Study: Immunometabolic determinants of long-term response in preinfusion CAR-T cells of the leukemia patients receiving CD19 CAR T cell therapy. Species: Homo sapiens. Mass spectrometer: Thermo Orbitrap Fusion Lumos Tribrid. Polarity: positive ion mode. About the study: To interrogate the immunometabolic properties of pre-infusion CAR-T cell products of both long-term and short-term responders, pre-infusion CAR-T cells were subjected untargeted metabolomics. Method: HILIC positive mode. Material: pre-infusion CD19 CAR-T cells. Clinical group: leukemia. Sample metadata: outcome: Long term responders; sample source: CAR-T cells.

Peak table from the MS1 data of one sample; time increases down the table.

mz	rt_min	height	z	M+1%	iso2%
717.5901	1.10	3.8e5	-	-	-
146.1539	1.10	3.6e5	-	-	-
392.2461	1.10	2.1e5	-	-	-
606.3741	1.10	2.0e5	-	-	-
701.5589	1.11	1.6e6	1	45	-
473.2644	1.11	1.4e6	1	26	-
316.3211	1.11	1.3e6	1	15	-
200.2373	1.11	9.6e5	-	-	-
608.3872	1.11	5.9e5	1	39	-
622.4072	1.11	5.3e5	1	37	-
456.2435	1.11	5.2e5	1	41	-
124.0756	1.11	4.4e5	-	-	-
200.2009	1.11	4.0e5	-	-	-
92.0367	1.11	3.9e5	-	-	-
200.0614	1.11	3.3e5	-	-	-
428.3730	1.11	2.9e5	-	-	-
143.1178	1.11	2.8e5	-	-	-
90.0913	1.11	2.3e5	-	-	-
196.1445	1.11	2.1e5	-	-	-
262.1916	1.11	2.1e5	-	-	-
228.2686	1.11	2.0e5	-	-	-
131.0814	1.11	1.9e5	-	-	-
195.1227	1.12	1.2e6	-	-	-
129.1022	1.12	1.1e6	-	-	-
471.2623	1.12	9.3e5	-	-	-
520.3328	1.12	9.2e5	-	-	-
689.5592	1.12	8.4e5	1	29	-
564.3591	1.12	7.8e5	-	-	-
594.3762	1.12	7.4e5	1	46	-
124.0523	1.12	7.3e5	-	-	-
731.6049	1.12	6.9e5	1	36	-
230.2479	1.12	6.0e5	-	-	-
78.1746	1.12	5.6e5	-	-	-
580.3608	1.12	5.2e5	-	-	-
218.2114	1.12	4.7e5	-	-	-
209.0129	1.12	4.7e5	-	-	-
182.1653	1.12	3.9e5	-	-	-
197.1283	1.12	3.5e5	-	-	-
426.3579	1.12	3.3e5	-	-	-
167.9863	1.12	3.2e5	-	-	-
177.1386	1.12	2.8e5	-	-	-
78.2862	1.12	2.7e5	-	-	-
730.5939	1.12	2.6e5	-	-	-
173.1284	1.12	2.5e5	-	-	-
236.1758	1.12	2.5e5	-	-	-
78.1760	1.12	2.4e5	-	-	-
272.2584	1.12	2.3e5	-	-	-
86.0964	1.12	2.3e5	-	-	-
330.3369	1.12	2.0e5	-	-	-
113.1072	1.13	1.4e6	-	-	-
114.0912	1.13	1.2e6	-	-	-
193.0019	1.13	1.2e6	-	-	-
359.2312	1.13	1.0e6	-	-	-
147.1128	1.13	7.2e5	-	-	-
302.3055	1.13	3.8e5	-	-	-
178.9862	1.13	3.0e5	-	-	-
182.0813	1.13	2.0e5	-	-	-
201.1236	1.13	1.9e5	-	-	-
94.0650	1.14	2.3e5	-	-	-
139.0752	1.14	1.8e5	-	-	-
209.1382	1.15	3.8e5	-	-	-
537.1661	1.15	3.6e5	-	-	-
277.1910	1.15	2.2e5	-	-	-
476.3065	1.16	1.1e6	1	25	-
388.2542	1.16	8.4e5	-	-	-
400.3422	1.16	6.6e5	-	-	-
371.2273	1.16	2.4e5	-	-	-
494.3601	1.16	2.3e5	-	-	-
372.2575	1.16	2.1e5	-	-	-
565.3622	1.16	1.6e5	-	-	-
158.1539	1.17	1.3e6	-	-	-
432.2804	1.17	1.2e6	1	19	-
337.1427	1.17	9.5e5	-	-	-
202.0869	1.17	6.2e5	-	-	-
327.2016	1.17	3.6e5	-	-	-
268.1039	1.17	3.4e5	-	-	-
202.0887	1.17	3.0e5	-	-	-
318.3005	1.17	2.1e5	-	-	-
611.1847	1.17	1.9e5	-	-	-
154.0443	1.17	1.8e5	-	-	-
110.8075	1.17	1.8e5	-	-	-
87.0440	1.17	1.5e5	-	-	-
75.0934	1.17	1.3e5	-	-	-
139.1229	1.18	9.3e5	-	-	-
344.2279	1.18	7.0e5	-	-	-
181.0261	1.18	4.1e5	-	-	-
283.1752	1.18	3.9e5	-	-	-
111.0551	1.18	3.7e5	-	-	-
666.4338	1.18	2.9e5	-	-	-
538.1635	1.18	2.2e5	-	-	-
480.3449	1.18	1.8e5	-	-	-
178.2856	1.19	8.0e5	-	-	-
228.0198	1.19	5.1e5	-	-	-
74.0987	1.19	3.9e5	-	-	-
344.2123	1.19	2.7e5	-	-	-
172.1332	1.19	1.9e5	-	-	-
795.5720	1.19	1.9e5	-	-	-
110.8095	1.19	1.8e5	-	-	-
466.3292	1.19	1.8e5	-	-	-
415.1533	1.19	1.3e5	-	-	-
